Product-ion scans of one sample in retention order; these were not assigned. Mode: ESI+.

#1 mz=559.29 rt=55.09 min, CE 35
peak;MZ;height
1;266.10;8
2;311.10;20
3;325.08;15
4;335.37;20
5;347.21;7
6;359.39;7
7;377.28;19
8;381.37;8
9;383.03;7
10;385.31;7
11;388.18;7
12;395.47;95
13;396.49;12
14;410.33;7
15;425.33;13
16;429.19;43
17;443.48;11
18;455.27;24
19;473.32;26
20;489.18;100
21;498.63;8
22;499.24;32
23;513.25;13
24;514.35;20
25;522.98;11
26;527.41;14
27;540.37;23
28;541.27;50

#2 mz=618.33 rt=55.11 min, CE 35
peak;MZ;height
1;187.18;1
2;228.93;1
3;279.20;2
4;289.05;1
5;291.21;1
6;315.14;1
7;325.25;1
8;349.26;2
9;367.10;2
10;369.64;2
11;385.18;3
12;413.22;3
13;481.25;5
14;499.30;100
15;558.34;55
16;572.50;3
17;573.56;1
18;574.33;3
19;600.53;4
20;601.46;1

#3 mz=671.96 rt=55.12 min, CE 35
peak;MZ;height
1;227.08;16
2;237.27;24
3;283.04;13
4;340.38;17
5;387.35;13
6;412.26;10
7;435.86;12
8;455.93;55
9;469.13;13
10;474.16;15
11;491.19;11
12;492.40;19
13;503.03;25
14;524.24;20
15;537.90;16
16;542.11;21
17;545.05;16
18;562.21;14
19;581.36;27
20;593.66;13
21;605.57;23
22;609.49;14
23;625.77;24
24;627.34;18
25;635.91;42
26;653.32;100
27;654.17;46
28;662.81;19

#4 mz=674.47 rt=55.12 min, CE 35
peak;MZ;height
1;242.87;12
2;289.36;30
3;339.60;12
4;349.44;20
5;354.64;12
6;456.01;12
7;464.24;11
8;469.07;40
9;512.06;80
10;513.40;30
11;519.42;22
12;530.48;12
13;531.27;16
14;542.13;44
15;561.35;11
16;572.47;12
17;590.24;17
18;627.26;38
19;628.20;18
20;630.33;100
21;631.35;65
22;633.22;14
23;642.28;10
24;646.12;12
25;647.68;22
26;651.20;10
27;656.37;73
28;657.35;16

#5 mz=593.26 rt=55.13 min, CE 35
peak;MZ;height
1;187.01;5
2;207.03;100
3;225.16;19
4;234.99;5
5;254.96;15
6;287.11;6
7;310.28;6
8;351.20;12
9;368.78;73
10;373.42;9
11;387.64;17
12;395.34;15
13;430.90;23
14;436.81;15
15;450.26;11
16;461.62;16
17;463.22;9
18;503.05;8
19;519.29;5
20;522.36;7
21;547.40;11
22;549.54;18
23;551.73;14
24;556.61;16
25;557.31;6
26;575.17;71
27;581.99;18
28;585.17;10

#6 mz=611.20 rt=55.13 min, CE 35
peak;MZ;height
1;263.25;5
2;303.17;15
3;309.37;5
4;372.25;5
5;410.68;7
6;414.59;11
7;431.24;9
8;446.74;15
9;447.40;6
10;449.23;17
11;463.63;6
12;465.06;23
13;493.05;7
14;509.62;5
15;514.94;6
16;525.36;8
17;549.43;36
18;553.43;9
19;554.98;6
20;557.23;11
21;565.51;17
22;566.56;20
23;567.49;98
24;574.65;19
25;575.45;18
26;592.10;16
27;593.35;100
28;594.29;6

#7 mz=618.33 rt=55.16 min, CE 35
peak;MZ;height
1;237.15;1
2;249.15;1
3;307.22;2
4;308.17;5
5;340.91;2
6;347.30;1
7;353.55;1
8;367.12;2
9;368.95;1
10;385.34;3
11;393.33;1
12;394.29;1
13;413.05;5
14;419.55;1
15;433.23;1
16;453.36;1
17;455.48;1
18;456.24;2
19;481.17;9
20;499.33;100
21;522.80;2
22;536.20;1
23;554.13;1
24;558.34;44
25;570.01;1
26;572.08;2
27;573.50;1
28;600.17;3

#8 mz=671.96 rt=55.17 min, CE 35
peak;MZ;height
1;243.02;34
2;313.37;35
3;315.32;24
4;347.05;35
5;349.27;69
6;401.16;36
7;424.44;36
8;438.30;61
9;441.35;30
10;445.25;72
11;474.23;55
12;488.25;30
13;508.53;30
14;510.43;29
15;520.99;34
16;535.13;49
17;557.49;43
18;569.09;29
19;591.16;29
20;604.90;36
21;622.80;48
22;626.90;34
23;627.50;95
24;628.54;23
25;635.75;28
26;650.00;34
27;653.49;68
28;654.27;100

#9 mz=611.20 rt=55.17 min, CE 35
peak;MZ;height
1;303.28;30
2;355.74;10
3;365.75;8
4;385.69;5
5;401.00;7
6;413.31;13
7;419.20;6
8;431.21;7
9;447.05;15
10;449.03;40
11;464.92;25
12;497.00;7
13;515.05;9
14;525.63;7
15;537.29;7
16;549.42;8
17;550.40;15
18;557.12;8
19;567.33;54
20;572.85;14
21;575.50;12
22;578.42;8
23;583.34;19
24;588.02;8
25;591.19;9
26;592.97;100
27;593.68;24
28;600.96;6

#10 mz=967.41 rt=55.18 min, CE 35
peak;MZ;height
1;615.37;14
2;632.92;11
3;648.99;23
4;677.60;23
5;771.34;32
6;802.90;15
7;821.14;66
8;847.59;46
9;905.26;28
10;922.86;41
11;938.76;21
12;943.06;95
13;948.87;100
14;949.54;23
15;967.37;72

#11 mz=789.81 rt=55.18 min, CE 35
peak;MZ;height
1;359.27;18
2;364.34;12
3;374.97;16
4;410.28;13
5;440.04;31
6;515.52;11
7;524.56;20
8;528.55;20
9;562.36;31
10;596.07;11
11;609.38;89
12;627.28;15
13;663.89;36
14;684.95;16
15;685.63;29
16;690.58;29
17;698.33;16
18;702.70;22
19;719.72;16
20;731.37;22
21;740.09;31
22;745.75;22
23;753.45;76
24;754.79;30
25;756.94;70
26;770.73;49
27;772.12;100
28;781.07;56

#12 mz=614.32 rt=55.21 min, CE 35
peak;MZ;height
1;210.05;15
2;225.20;15
3;309.43;8
4;349.42;24
5;350.20;16
6;390.25;13
7;391.40;11
8;449.48;11
9;452.44;28
10;455.73;21
11;458.28;9
12;463.09;13
13;477.26;81
14;521.51;8
15;528.86;13
16;529.49;9
17;539.67;9
18;554.74;12
19;557.60;16
20;568.98;25
21;570.40;21
22;579.22;9
23;589.90;8
24;595.99;100
25;596.72;46
26;597.44;12
27;600.13;14
28;605.24;11

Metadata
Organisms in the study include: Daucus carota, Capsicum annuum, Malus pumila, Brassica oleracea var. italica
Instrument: LTQ-FT (Thermo Fisher Scientific)
Sample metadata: organism: Citrus unshiu; isolate: KDRI2022_SE62_KP010; tissue: peeled fruit
Study: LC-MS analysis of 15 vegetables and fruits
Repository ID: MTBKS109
